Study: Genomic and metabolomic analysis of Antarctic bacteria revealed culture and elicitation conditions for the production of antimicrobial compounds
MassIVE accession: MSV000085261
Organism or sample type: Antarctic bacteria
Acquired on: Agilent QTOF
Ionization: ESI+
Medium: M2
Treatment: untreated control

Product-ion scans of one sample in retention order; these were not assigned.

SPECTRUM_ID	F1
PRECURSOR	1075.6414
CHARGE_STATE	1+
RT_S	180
Peak m/z;I(rel)
165.124;25
413.175;12
568.241;6
753.506;15
767.503;6
768.069;11
928.550;6
1069.066;7
1075.647;1000
END

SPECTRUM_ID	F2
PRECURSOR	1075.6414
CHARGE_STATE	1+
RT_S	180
Peak m/z;I(rel)
87.040;10
88.046;11
280.101;19
299.102;14
330.166;9
457.202;10
469.449;8
535.266;16
550.256;15
596.296;9
668.418;9
771.464;14
807.350;10
883.570;11
928.576;24
928.602;27
1031.615;18
1075.645;1000
END

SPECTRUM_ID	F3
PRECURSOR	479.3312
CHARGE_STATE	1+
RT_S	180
Peak m/z;I(rel)
137.129;21
226.140;10
335.222;10
362.296;53
463.385;9
479.334;1000
END

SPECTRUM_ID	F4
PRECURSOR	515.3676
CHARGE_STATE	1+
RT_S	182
Peak m/z;I(rel)
237.147;49
301.212;128
302.214;41
303.219;10
363.242;5
515.371;1000
END

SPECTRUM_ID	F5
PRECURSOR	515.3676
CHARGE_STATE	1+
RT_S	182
Peak m/z;I(rel)
237.145;224
238.150;45
301.214;1000
302.216;221
303.222;17
515.371;248
END

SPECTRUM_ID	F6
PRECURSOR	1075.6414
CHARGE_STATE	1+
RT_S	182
Peak m/z;I(rel)
177.097;13
485.215;10
829.505;6
867.569;15
910.547;5
1025.800;10
1030.345;8
1067.750;6
1068.801;6
1073.780;13
1075.643;1000
END

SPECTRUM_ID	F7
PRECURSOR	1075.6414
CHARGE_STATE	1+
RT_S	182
Peak m/z;I(rel)
194.112;22
327.051;14
527.220;16
537.415;17
578.299;14
604.285;8
727.470;13
811.502;25
884.539;16
941.566;11
978.055;19
1003.277;12
1011.366;11
1020.093;12
1059.465;10
1070.814;7
1071.923;8
1075.644;1000
END

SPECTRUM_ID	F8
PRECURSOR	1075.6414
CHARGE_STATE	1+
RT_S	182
Peak m/z;I(rel)
293.101;15
331.181;19
362.894;12
505.191;29
527.327;19
527.359;12
604.285;15
752.470;21
765.454;18
771.453;33
829.512;13
865.533;18
882.583;19
928.572;12
999.110;19
1058.620;11
1062.401;10
1075.641;1000
END

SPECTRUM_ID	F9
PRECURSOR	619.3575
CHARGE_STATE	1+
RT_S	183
Peak m/z;I(rel)
461.327;31
519.354;8
553.400;27
619.361;1000
END

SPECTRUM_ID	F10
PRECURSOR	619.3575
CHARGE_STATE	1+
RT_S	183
Peak m/z;I(rel)
137.129;22
177.071;11
293.131;28
376.188;38
478.279;77
485.398;15
616.843;18
619.363;1000
END

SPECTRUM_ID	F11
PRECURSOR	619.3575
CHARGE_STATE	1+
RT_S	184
Peak m/z;I(rel)
218.089;224
249.112;95
293.213;13
334.104;28
430.087;70
449.335;47
459.294;107
499.308;33
506.231;64
585.444;83
616.705;88
619.362;1000
END

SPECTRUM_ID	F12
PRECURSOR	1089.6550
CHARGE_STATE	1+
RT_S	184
Peak m/z;I(rel)
216.164;12
561.260;8
696.451;6
942.580;13
1071.641;7
1082.853;8
1083.302;8
1089.660;1000
END

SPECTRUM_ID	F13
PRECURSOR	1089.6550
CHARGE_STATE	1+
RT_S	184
Peak m/z;I(rel)
697.587;12
760.298;37
936.385;9
964.130;5
1003.686;5
1042.545;15
1089.659;1000
END

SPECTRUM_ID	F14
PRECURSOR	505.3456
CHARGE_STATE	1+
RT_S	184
Peak m/z;I(rel)
210.112;18
276.115;6
311.296;8
312.291;43
363.251;55
436.935;27
489.070;11
505.349;1000
END

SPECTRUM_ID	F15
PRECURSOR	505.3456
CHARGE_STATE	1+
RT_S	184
Peak m/z;I(rel)
57.068;392
67.052;272
68.053;502
69.070;462
72.089;500
168.063;697
168.095;32
177.089;296
207.030;517
259.165;251
353.265;337
385.949;469
478.211;1000
END

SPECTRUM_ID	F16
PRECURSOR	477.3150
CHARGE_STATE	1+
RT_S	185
Peak m/z;I(rel)
214.204;64
311.294;35
461.386;23
477.317;1000
END

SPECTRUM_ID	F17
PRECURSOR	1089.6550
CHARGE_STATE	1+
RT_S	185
Peak m/z;I(rel)
525.393;8
547.254;10
612.568;12
926.845;7
1045.622;12
1089.662;1000
END

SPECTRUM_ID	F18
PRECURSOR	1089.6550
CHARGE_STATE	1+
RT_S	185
Peak m/z;I(rel)
535.258;6
646.284;9
781.506;7
824.516;7
1089.661;1000
END

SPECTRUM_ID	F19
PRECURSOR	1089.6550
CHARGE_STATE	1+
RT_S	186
Peak m/z;I(rel)
87.044;7
115.073;19
256.088;15
358.135;9
504.910;7
547.213;11
556.260;7
558.268;11
602.305;7
633.371;7
797.511;8
843.530;9
878.430;9
942.565;6
942.610;9
1046.626;6
1087.057;7
1089.663;1000
END

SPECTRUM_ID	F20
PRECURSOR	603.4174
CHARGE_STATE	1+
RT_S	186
Peak m/z;I(rel)
325.190;258
469.922;140
515.477;141
524.329;191
588.457;223
599.841;104
603.424;1000
END

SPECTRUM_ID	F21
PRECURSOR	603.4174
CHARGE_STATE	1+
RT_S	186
Peak m/z;I(rel)
73.047;64
168.093;99
233.109;70
251.118;28
254.074;37
259.170;220
307.298;51
325.196;323
347.277;41
351.213;102
351.238;14
430.339;24
447.377;104
485.436;41
491.360;67
532.433;102
535.291;62
603.416;1000
END

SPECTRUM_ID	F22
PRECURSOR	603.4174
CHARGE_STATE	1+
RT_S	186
Peak m/z;I(rel)
96.090;281
98.061;314
179.105;215
180.097;179
183.099;272
247.166;129
259.165;1000
260.179;210
291.151;119
301.212;178
303.221;244
325.197;543
342.173;177
381.254;316
491.337;326
547.424;284
558.496;118
562.261;128
END

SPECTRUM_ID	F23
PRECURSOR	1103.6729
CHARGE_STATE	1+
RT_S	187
Peak m/z;I(rel)
359.172;9
1103.682;1000
END

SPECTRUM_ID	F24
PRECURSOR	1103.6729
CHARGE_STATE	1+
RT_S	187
Peak m/z;I(rel)
425.212;6
781.514;5
807.357;6
1103.682;1000
END

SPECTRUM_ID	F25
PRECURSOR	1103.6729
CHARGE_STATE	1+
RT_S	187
Peak m/z;I(rel)
401.196;5
428.148;6
561.254;8
618.292;8
825.511;6
843.516;9
956.606;10
956.643;7
1089.257;6
1103.680;1000
END

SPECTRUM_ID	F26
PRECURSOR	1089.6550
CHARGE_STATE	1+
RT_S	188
Peak m/z;I(rel)
1085.324;19
1089.653;1000
END

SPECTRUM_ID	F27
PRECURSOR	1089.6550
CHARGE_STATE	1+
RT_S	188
Peak m/z;I(rel)
217.101;86
601.253;95
671.552;137
812.350;55
876.872;83
943.573;69
947.688;55
956.886;78
1085.461;80
1089.658;1000
END

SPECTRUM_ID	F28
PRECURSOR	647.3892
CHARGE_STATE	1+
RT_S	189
Peak m/z;I(rel)
176.210;7
647.392;1000
END

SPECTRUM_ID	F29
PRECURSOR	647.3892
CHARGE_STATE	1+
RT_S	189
Peak m/z;I(rel)
69.032;9
71.047;12
96.017;18
123.071;15
143.045;7
249.106;6
250.109;5
264.164;8
391.150;15
492.208;5
519.361;8
527.335;22
528.344;7
529.328;9
647.393;1000
END

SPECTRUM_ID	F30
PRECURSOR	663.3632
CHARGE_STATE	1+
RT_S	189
Peak m/z;I(rel)
101.055;21
137.064;15
376.684;19
379.170;7
407.143;11
529.338;11
561.874;13
607.380;10
661.355;7
663.366;1000
END

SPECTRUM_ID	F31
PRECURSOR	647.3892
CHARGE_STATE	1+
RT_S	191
Peak m/z;I(rel)
642.594;9
647.390;1000
END

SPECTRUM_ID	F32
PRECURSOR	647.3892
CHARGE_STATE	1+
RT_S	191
Peak m/z;I(rel)
215.088;51
221.124;80
251.118;42
291.156;49
293.203;72
391.211;94
392.153;56
392.380;84
449.395;19
527.331;100
631.433;16
644.096;12
647.392;1000
END

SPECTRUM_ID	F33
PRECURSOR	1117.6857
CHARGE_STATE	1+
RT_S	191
Peak m/z;I(rel)
549.308;12
874.558;11
926.591;7
1112.015;7
1117.692;1000
END

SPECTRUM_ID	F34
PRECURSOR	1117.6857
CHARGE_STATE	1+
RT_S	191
Peak m/z;I(rel)
215.977;22
402.205;13
503.186;12
541.242;9
591.416;10
756.497;12
807.369;6
840.527;11
848.294;7
953.647;12
1009.541;12
1073.685;7
1099.552;10
1099.689;8
1112.005;10
1114.045;12
1115.304;7
1117.693;1000
END

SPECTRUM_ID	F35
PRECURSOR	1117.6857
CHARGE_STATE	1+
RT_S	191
Peak m/z;I(rel)
370.176;9
401.179;7
483.263;9
547.599;20
618.286;9
646.281;12
808.293;19
839.506;7
858.544;13
874.591;6
915.635;18
924.607;7
948.443;11
970.619;12
981.585;7
1036.158;10
1044.330;36
1117.689;1000
END

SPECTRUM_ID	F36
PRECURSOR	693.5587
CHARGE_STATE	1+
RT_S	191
Peak m/z;I(rel)
87.044;6
121.068;8
257.930;6
299.294;7
360.387;17
435.225;19
436.237;23
437.242;72
438.230;19
506.426;15
651.283;8
689.529;13
690.653;9
691.926;6
693.564;1000
END

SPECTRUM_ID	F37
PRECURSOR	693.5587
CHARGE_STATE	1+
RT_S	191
Peak m/z;I(rel)
87.044;28
119.086;11
202.082;14
245.151;10
261.167;13
331.188;11
335.211;14
346.215;8
357.043;17
429.272;15
435.237;43
436.240;84
437.238;92
438.248;11
441.282;16
659.508;8
676.480;9
693.564;1000
END

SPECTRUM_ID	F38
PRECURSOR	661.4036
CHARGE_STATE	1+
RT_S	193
Peak m/z;I(rel)
607.382;138
608.383;47
661.412;1000
END

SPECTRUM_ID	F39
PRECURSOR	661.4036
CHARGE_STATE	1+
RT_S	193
Peak m/z;I(rel)
71.047;328
100.084;246
201.123;354
247.139;64
249.143;62
359.175;43
551.325;146
605.279;155
607.384;80
637.347;54
645.236;69
659.609;75
661.401;1000
END

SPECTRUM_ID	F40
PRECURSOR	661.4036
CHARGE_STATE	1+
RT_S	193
Peak m/z;I(rel)
83.051;45
144.078;61
145.024;158
160.074;64
251.205;29
319.217;122
321.162;50
407.174;113
515.461;71
548.117;40
551.328;84
573.482;139
605.534;42
646.317;39
661.404;1000
END

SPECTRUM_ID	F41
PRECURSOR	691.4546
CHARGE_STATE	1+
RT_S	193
Peak m/z;I(rel)
87.082;19
117.087;35
125.092;28
137.057;56
193.124;25
197.964;28
221.114;55
294.280;25
409.362;14
435.233;1000
436.240;214
437.249;38
453.237;41
496.328;21
533.373;18
548.382;13
553.017;15
572.309;14
END

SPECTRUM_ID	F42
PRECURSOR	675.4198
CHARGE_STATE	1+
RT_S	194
Peak m/z;I(rel)
675.424;1000
675.725;6
END

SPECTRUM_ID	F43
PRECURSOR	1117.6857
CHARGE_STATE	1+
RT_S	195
Peak m/z;I(rel)
413.808;135
675.453;90
677.432;84
1117.689;1000
END

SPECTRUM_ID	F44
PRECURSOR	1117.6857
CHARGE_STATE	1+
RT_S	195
Peak m/z;I(rel)
81.030;478
677.684;160
777.170;154
871.544;71
935.487;28
1051.734;194
1070.566;65
1117.698;1000
END

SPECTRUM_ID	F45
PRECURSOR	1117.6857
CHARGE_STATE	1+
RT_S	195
Peak m/z;I(rel)
85.103;139
207.098;218
279.094;84
423.248;334
457.339;94
554.433;174
561.367;162
564.139;163
671.496;65
675.431;195
696.293;121
753.371;177
756.412;100
767.386;64
830.084;100
1073.642;163
1087.740;119
1117.686;1000
END

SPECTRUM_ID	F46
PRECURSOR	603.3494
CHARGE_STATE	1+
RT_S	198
Peak m/z;I(rel)
59.050;8
85.028;6
108.046;7
233.176;6
343.961;6
534.426;11
575.275;6
600.820;9
603.355;1000
END

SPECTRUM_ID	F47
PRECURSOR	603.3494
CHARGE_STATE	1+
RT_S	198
Peak m/z;I(rel)
72.106;24
189.032;25
236.090;21
265.962;17
319.077;30
337.101;15
415.023;18
433.364;43
545.474;29
557.516;12
567.448;17
600.169;21
603.352;1000
END

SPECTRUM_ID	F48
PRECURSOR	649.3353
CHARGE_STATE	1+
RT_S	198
Peak m/z;I(rel)
338.087;9
352.110;48
478.328;20
524.917;19
535.394;7
582.470;15
602.365;13
613.490;8
649.338;1000
END

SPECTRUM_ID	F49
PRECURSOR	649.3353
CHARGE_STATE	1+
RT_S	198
Peak m/z;I(rel)
105.069;324
111.043;278
119.086;140
199.167;195
221.114;295
227.195;104
243.936;119
275.019;120
338.232;183
351.245;154
393.100;108
395.276;151
418.295;148
536.309;209
550.391;86
593.358;217
615.454;71
649.338;1000
END

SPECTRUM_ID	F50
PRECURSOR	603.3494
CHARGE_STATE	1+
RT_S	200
Peak m/z;I(rel)
57.032;179
401.931;64
430.903;59
543.475;105
569.358;93
569.954;68
573.491;58
603.351;1000
END

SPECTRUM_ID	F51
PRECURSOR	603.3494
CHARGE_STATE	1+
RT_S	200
Peak m/z;I(rel)
97.064;85
150.050;53
275.111;65
282.211;35
417.398;108
449.336;40
515.453;23
531.393;29
546.476;62
561.196;37
594.692;48
601.383;36
603.350;1000
END

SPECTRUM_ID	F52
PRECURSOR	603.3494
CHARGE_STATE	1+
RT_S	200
Peak m/z;I(rel)
81.072;242
91.056;411
111.116;386
139.040;1000
176.102;142
293.201;334
294.216;345
318.176;316
334.206;134
384.075;302
445.366;588
447.375;434
449.316;676
519.440;188
530.381;436
592.737;223
END

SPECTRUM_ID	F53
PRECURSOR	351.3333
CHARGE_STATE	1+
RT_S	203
Peak m/z;I(rel)
64.979;481
84.078;858
85.086;560
131.051;1000
256.255;555
266.988;816
295.148;562
END

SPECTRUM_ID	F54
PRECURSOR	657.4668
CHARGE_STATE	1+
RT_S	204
Peak m/z;I(rel)
317.726;8
653.704;15
657.469;1000
END

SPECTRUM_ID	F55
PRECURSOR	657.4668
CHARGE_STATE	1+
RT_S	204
Peak m/z;I(rel)
182.070;11
251.139;10
317.172;79
317.227;9
341.310;9
447.294;13
541.490;16
602.404;20
657.468;1000
END

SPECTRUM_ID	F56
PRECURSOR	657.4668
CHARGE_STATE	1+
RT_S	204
Peak m/z;I(rel)
71.091;69
72.090;155
81.073;129
101.071;66
106.995;103
121.023;144
187.144;64
193.149;176
259.740;55
261.106;226
317.169;801
318.174;257
341.314;191
363.289;87
601.411;192
602.400;167
603.408;183
657.470;1000
END

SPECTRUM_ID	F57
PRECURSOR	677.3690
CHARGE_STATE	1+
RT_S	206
Peak m/z;I(rel)
677.374;1000
677.523;10
677.571;11
END

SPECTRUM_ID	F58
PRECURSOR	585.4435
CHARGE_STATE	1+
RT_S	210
Peak m/z;I(rel)
123.081;8
175.062;8
287.252;12
485.345;12
491.389;5
525.498;19
531.237;17
542.691;11
543.799;13
553.444;20
582.353;5
582.619;6
583.439;17
585.448;1000
END

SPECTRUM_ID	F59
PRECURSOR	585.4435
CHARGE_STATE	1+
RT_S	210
Peak m/z;I(rel)
60.082;35
87.082;59
147.077;47
165.090;59
165.159;73
177.123;116
218.156;29
235.791;77
334.168;24
364.259;41
404.346;47
417.305;41
475.288;23
528.287;39
529.386;27
542.459;31
545.263;17
585.447;1000
END

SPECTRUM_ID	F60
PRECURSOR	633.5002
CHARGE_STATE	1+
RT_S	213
Peak m/z;I(rel)
99.080;11
255.233;16
283.260;38
284.260;16
362.917;7
491.045;19
518.354;31
551.718;17
599.532;12
617.410;12
617.523;15
618.519;15
631.720;8
633.504;1000
END

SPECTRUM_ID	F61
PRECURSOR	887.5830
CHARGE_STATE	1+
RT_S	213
Peak m/z;I(rel)
570.176;7
619.798;8
819.888;11
820.897;11
860.759;9
882.246;6
887.588;1000
END

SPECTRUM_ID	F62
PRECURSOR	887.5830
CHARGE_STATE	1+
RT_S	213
Peak m/z;I(rel)
177.173;22
178.090;7
319.146;9
379.246;6
531.466;17
589.438;14
635.291;7
780.510;7
816.839;6
883.128;5
883.258;6
887.588;1000
END

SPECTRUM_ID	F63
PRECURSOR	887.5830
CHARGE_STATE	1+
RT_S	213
Peak m/z;I(rel)
89.061;14
165.090;14
200.948;9
235.166;9
249.141;14
253.138;9
291.188;11
371.228;16
471.339;12
570.209;10
589.337;10
630.434;12
632.342;11
677.371;24
722.293;12
841.643;10
872.556;9
887.588;1000
END

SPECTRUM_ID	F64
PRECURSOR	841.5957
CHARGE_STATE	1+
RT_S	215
Peak m/z;I(rel)
304.969;17
314.823;8
450.951;36
585.354;9
638.895;20
673.883;11
788.586;6
838.339;17
841.602;1000
END

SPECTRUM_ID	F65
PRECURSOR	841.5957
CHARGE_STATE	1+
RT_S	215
Peak m/z;I(rel)
209.152;12
401.938;25
453.791;23
588.771;17
637.496;14
694.431;12
714.558;7
749.572;14
775.938;10
786.481;12
841.601;1000
END

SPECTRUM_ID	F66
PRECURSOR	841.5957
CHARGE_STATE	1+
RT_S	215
Peak m/z;I(rel)
55.053;20
196.089;19
237.109;31
297.273;41
323.179;18
334.156;20
365.922;32
557.333;28
561.341;17
573.427;19
586.373;18
624.339;20
651.603;19
713.566;17
746.555;16
782.633;14
783.631;15
841.600;1000
END

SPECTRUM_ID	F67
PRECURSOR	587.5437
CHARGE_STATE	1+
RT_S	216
Peak m/z;I(rel)
97.101;8
153.122;18
197.151;7
229.212;5
283.263;19
295.141;10
584.546;7
585.602;7
587.547;1000
END

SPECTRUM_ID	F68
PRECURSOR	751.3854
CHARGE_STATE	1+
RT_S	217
Peak m/z;I(rel)
255.222;92
413.253;117
482.119;17
497.346;26
567.429;83
571.370;39
573.433;145
615.496;62
685.963;31
708.600;53
735.663;39
747.896;55
751.386;1000
END

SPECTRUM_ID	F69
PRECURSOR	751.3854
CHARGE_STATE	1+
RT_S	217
Peak m/z;I(rel)
69.033;337
89.058;785
149.042;627
173.095;204
183.026;243
236.987;408
237.035;163
337.068;258
431.314;350
453.363;409
483.282;256
497.431;328
511.309;375
639.435;297
691.544;258
693.609;259
713.552;314
751.381;1000
END

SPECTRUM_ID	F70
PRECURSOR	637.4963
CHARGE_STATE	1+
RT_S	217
Peak m/z;I(rel)
139.875;8
341.304;15
351.925;9
453.126;6
538.542;10
563.334;14
564.551;13
621.532;7
623.537;10
634.512;5
637.495;1000
END

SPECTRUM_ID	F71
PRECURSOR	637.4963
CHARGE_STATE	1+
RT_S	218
Peak m/z;I(rel)
73.063;11
140.070;14
143.116;10
192.786;10
281.044;21
291.157;9
297.199;16
298.966;17
341.306;5
342.301;32
480.723;6
581.500;5
621.543;11
634.068;7
637.500;1000
END

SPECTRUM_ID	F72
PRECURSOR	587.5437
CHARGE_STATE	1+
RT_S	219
Peak m/z;I(rel)
57.071;40
193.122;15
205.988;18
217.187;8
253.193;17
283.257;34
299.253;11
341.195;7
544.506;16
545.297;16
584.967;12
587.549;1000
END

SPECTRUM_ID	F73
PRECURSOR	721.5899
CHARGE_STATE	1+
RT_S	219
Peak m/z;I(rel)
174.176;12
664.490;14
716.721;11
721.593;1000
END

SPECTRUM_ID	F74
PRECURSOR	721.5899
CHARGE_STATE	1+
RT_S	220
Peak m/z;I(rel)
59.058;25
60.059;27
99.041;15
145.089;16
234.176;25
238.109;28
261.161;13
318.170;11
432.877;6
442.256;23
577.456;8
616.594;6
656.906;23
676.460;7
681.461;12
689.546;19
717.457;10
721.594;1000
END
